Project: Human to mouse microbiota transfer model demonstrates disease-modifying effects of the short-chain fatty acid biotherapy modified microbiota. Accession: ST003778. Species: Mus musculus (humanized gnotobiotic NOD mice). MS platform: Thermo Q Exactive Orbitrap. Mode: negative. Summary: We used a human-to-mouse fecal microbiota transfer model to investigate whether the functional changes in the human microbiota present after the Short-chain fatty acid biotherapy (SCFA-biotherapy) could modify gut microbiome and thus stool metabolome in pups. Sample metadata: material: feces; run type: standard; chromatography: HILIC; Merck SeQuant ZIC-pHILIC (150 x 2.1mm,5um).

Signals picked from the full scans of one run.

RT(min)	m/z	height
1.56	288.886	3.5e4
1.59	95.025	1.3e5
1.59	125.036	1.2e5
1.59	187.062	1.2e5
1.59	105.046	1.2e5
1.59	97.041	1.2e5
1.59	92.025	1.2e5
1.59	121.041	1.2e5
1.59	173.083	1.1e5
1.59	173.046	9.3e4
1.59	198.078	8.9e4
1.59	184.062	8.8e4
1.59	113.036	8.3e4
1.59	201.078	8.2e4
1.59	144.057	8.1e4
1.59	135.056	7.9e4
1.59	165.078	7.8e4
1.59	127.051	7.5e4
1.59	98.025	7.4e4
1.59	138.031	6.9e4
1.59	188.094	5.9e4
1.59	111.020	5.6e4
1.59	185.082	5.3e4
1.59	112.040	5.3e4
1.59	141.067	4.4e4
1.59	210.079	4.2e4
1.59	213.077	3.7e4
1.59	154.942	3.5e4
1.59	215.093	3.2e4
1.59	199.062	3.2e4
1.74	145.052	6.7e4
2.03	173.046	1.2e5
2.03	92.025	1.2e5
2.03	95.025	1.1e5
2.03	121.041	1.1e5
2.03	146.072	1.0e5
2.03	97.041	9.8e4
2.03	111.056	9.8e4
2.03	105.046	9.7e4
2.03	201.078	9.2e4
